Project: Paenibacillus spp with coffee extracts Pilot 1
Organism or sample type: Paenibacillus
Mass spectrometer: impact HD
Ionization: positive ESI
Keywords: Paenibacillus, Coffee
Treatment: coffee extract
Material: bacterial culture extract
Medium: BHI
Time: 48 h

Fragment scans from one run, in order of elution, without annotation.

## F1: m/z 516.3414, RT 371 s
strong (>30%): 516.3414
weak (<5%): 184.8657 214.9478 228.9635 299.0473 301.1966 495.3122 495.8141

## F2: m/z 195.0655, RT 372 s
strong (>30%): 138.0374
medium (5-30%): 83.0225 110.0387 123.0123 195.0647
weak (<5%): 69.0049 98.0238 109.0050 139.0408

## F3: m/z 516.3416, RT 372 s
strong (>30%): 516.3419
weak (<5%): 214.9467 228.9623 301.1989 495.3189 495.8257

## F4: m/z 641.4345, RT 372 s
strong (>30%): 641.4346
weak (<5%): 175.1077 607.8763 612.4139

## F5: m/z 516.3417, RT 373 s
strong (>30%): 516.3414
weak (<5%): 214.9473 495.3177 495.8179

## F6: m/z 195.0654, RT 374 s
strong (>30%): 138.0376
medium (5-30%): 83.0233 109.0076 110.0394 123.0118 195.0651
weak (<5%): 84.0268 98.0253 139.0401 154.0484

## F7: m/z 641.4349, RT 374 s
strong (>30%): 641.4346
weak (<5%): 640.4181 640.9278

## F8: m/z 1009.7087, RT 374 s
strong (>30%): 1009.7092
weak (<5%): 1009.5284

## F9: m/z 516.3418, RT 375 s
strong (>30%): 516.3412
weak (<5%): 214.9455 228.9619 495.3157 495.8188

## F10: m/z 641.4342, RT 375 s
strong (>30%): 641.4339
weak (<5%): 117.0625

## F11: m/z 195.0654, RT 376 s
strong (>30%): 138.0374
medium (5-30%): 83.0226 109.0074 110.0394 123.0125 195.0656
weak (<5%): 98.0247 111.0214 111.0408 139.0427 154.0447

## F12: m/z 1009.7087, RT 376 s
strong (>30%): 1009.7075
weak (<5%): 1008.7070

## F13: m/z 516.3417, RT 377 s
strong (>30%): 516.3413
weak (<5%): 214.9458 228.9639 495.3205 495.8232 496.3243

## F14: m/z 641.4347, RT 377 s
strong (>30%): 641.4337
weak (<5%): 611.4020 611.9042

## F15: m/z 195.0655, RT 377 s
strong (>30%): 110.0385 138.0376
medium (5-30%): 109.0062 123.0113 195.0647
weak (<5%): 83.0228 139.0394

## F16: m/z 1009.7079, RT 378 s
strong (>30%): 1009.7081
weak (<5%): 1007.6846

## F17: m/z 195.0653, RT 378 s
strong (>30%): 138.0373
medium (5-30%): 83.0234 109.0072 110.0389 123.0118 195.0649
weak (<5%): 70.0253 111.0214 111.0407 139.0427

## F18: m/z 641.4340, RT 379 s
strong (>30%): 641.4333
weak (<5%): 117.0586 214.9482 228.9630 283.2463 567.3798 611.4078 611.9044 638.5624 639.3984

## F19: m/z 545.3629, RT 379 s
strong (>30%): 545.3628
weak (<5%): 104.9579 186.9735 228.9654 516.3376 524.3381 524.8457

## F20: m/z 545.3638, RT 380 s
strong (>30%): 545.3632
weak (<5%): 104.9595 524.3412 524.8380 525.3450

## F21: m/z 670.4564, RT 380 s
strong (>30%): 670.4556
weak (<5%): 117.0603 195.0644 240.9489 519.2615 641.4382

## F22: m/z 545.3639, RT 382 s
strong (>30%): 545.3633
weak (<5%): 524.3388 524.8380

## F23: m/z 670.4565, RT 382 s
strong (>30%): 670.4558
weak (<5%): 195.0662 519.2561 640.9248 667.4037

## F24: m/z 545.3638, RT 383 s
strong (>30%): 545.3635
weak (<5%): 524.3400 524.8386

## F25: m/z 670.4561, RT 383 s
strong (>30%): 670.4550
weak (<5%): 519.2571

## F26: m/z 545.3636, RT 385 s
strong (>30%): 545.3631
weak (<5%): 524.3383 524.8463

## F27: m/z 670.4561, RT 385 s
strong (>30%): 670.4556
weak (<5%): 195.0643 519.2557 640.4269 640.9318

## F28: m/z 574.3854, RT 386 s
strong (>30%): 574.3847
weak (<5%): 99.0451 211.1231 223.1346 228.9615 251.1310 326.1907 545.3618 545.8655 553.3612 553.8630 571.7028

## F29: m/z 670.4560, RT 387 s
strong (>30%): 670.4557
weak (<5%): 195.0655 228.9608 229.1334 244.1065 313.1879 519.2624 520.2573 633.9310 640.4297 640.9282 651.3829 668.7631

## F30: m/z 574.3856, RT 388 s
strong (>30%): 574.3850
weak (<5%): 157.0951 223.1373 251.1309 553.3591 553.8629

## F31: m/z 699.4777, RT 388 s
strong (>30%): 699.4773
weak (<5%): 117.0599 669.4490 669.9597 670.4508 670.9518

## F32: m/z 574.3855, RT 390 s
strong (>30%): 574.3850
weak (<5%): 157.0958 553.3614 553.8622

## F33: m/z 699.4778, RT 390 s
strong (>30%): 699.4771
weak (<5%): 698.4660 698.9726

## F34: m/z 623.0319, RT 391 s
strong (>30%): 477.9848 540.0031 623.0312
medium (5-30%): 331.9429 351.9493 393.9632 413.9693 415.9675 455.9818 475.9881 541.0076 558.0150 619.9239 620.4202

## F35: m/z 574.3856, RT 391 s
strong (>30%): 574.3851
weak (<5%): 553.3587 553.8621

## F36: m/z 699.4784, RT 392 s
strong (>30%): 699.4775
weak (<5%): 633.1488 669.4508 669.9499

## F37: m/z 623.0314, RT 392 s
strong (>30%): 477.9836 540.0032 558.0146 623.0308
medium (5-30%): 331.9409 351.9511 393.9620 413.9688 415.9669 455.9811 475.9904 541.0081 619.9200 620.4243

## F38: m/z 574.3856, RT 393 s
strong (>30%): 574.3850
weak (<5%): 211.1242 553.3613 553.8631 554.3597 571.4200 572.4157

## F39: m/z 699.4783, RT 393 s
strong (>30%): 699.4766
weak (<5%): 175.1076 670.4517

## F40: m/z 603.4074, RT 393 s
strong (>30%): 603.4070
medium (5-30%): 574.3876 574.8837
weak (<5%): 157.0940 329.2325 519.2590 520.2715 575.3895 582.3841 600.3721 600.7249 601.3951 601.4316 601.5594

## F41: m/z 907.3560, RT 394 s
strong (>30%): 907.3552
weak (<5%): 515.1912

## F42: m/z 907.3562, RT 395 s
strong (>30%): 907.3552
weak (<5%): 515.1906

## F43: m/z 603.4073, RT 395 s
strong (>30%): 603.4067
weak (<5%): 157.0964 519.2598 520.2618 574.3865 574.8864 582.3806 600.3844 601.0635

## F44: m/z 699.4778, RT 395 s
strong (>30%): 699.4764
weak (<5%): 175.1056 329.2359 603.4078 625.4162 634.1469 662.4308 664.4361 669.4464 695.7853 696.3603 697.3389 697.3694 697.9680

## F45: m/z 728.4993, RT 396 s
strong (>30%): 728.4996
medium (5-30%): 685.4351
weak (<5%): 117.0588 186.0984 194.9799 233.1560 284.1063 603.4012 686.4385 692.4695 698.4698 698.9672 699.4771 699.9788

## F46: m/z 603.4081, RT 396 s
strong (>30%): 603.4076
weak (<5%): 519.2579 582.3812 582.8922 601.0646

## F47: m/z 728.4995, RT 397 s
strong (>30%): 728.4991
medium (5-30%): 685.4349
weak (<5%): 117.0605 186.1019 194.9805 686.4407 687.4399 698.4694 699.4831 699.9770 725.4422

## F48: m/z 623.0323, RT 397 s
strong (>30%): 477.9847 540.0035 558.0151 623.0315
medium (5-30%): 331.9427 351.9509 393.9619 413.9682 415.9658 455.9809 475.9890 541.0042 620.4116 620.9093

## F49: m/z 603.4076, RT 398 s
strong (>30%): 603.4074
weak (<5%): 157.0957 519.2581 582.3820 582.8790

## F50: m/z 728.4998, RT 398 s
strong (>30%): 728.4984
medium (5-30%): 685.4377
weak (<5%): 117.0603 175.1086 194.9811 603.4035 686.4415 687.4444 698.4752 699.4722

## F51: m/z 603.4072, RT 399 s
strong (>30%): 603.4071
weak (<5%): 519.2567 582.3862 582.8822

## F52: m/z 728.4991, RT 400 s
strong (>30%): 728.4995
medium (5-30%): 685.4370
weak (<5%): 194.9822 686.4420 687.4434 698.4700 698.9646

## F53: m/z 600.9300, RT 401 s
strong (>30%): 157.0953 519.2579 582.3802 598.3964 598.8975
medium (5-30%): 186.9717 371.2278 520.2640 582.8796 583.3864 597.6954 598.3284 599.3364 599.3979

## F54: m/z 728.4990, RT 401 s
strong (>30%): 728.4987
medium (5-30%): 685.4377
weak (<5%): 117.0589 175.1081 194.9832 686.4376 687.4354 698.4669

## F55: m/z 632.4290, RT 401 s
strong (>30%): 632.4286
medium (5-30%): 603.4072
weak (<5%): 157.0954 603.9131 604.4108 611.4077 629.4038

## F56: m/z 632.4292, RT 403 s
strong (>30%): 632.4291
weak (<5%): 603.4084 603.9061 611.4037 611.9054 629.4084 629.7408 630.0768

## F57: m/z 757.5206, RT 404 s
strong (>30%): 757.5202
weak (<5%): 117.0594 228.9623 344.1715 389.2438 413.2602 588.3047 632.4291 727.4876 727.9961 728.5009 729.0011 729.5094 754.4678

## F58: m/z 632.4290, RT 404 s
strong (>30%): 632.4290
weak (<5%): 157.0955 611.4062 611.9112 629.4081 629.7415 630.0807

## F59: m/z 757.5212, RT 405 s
strong (>30%): 757.5209
weak (<5%): 117.0600 175.1075 233.1562 413.2574 414.2614 632.4323 727.4868 728.0044 728.4989 728.9974

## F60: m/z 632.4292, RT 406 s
strong (>30%): 632.4290
weak (<5%): 157.0966 611.4025 611.9081 629.7397
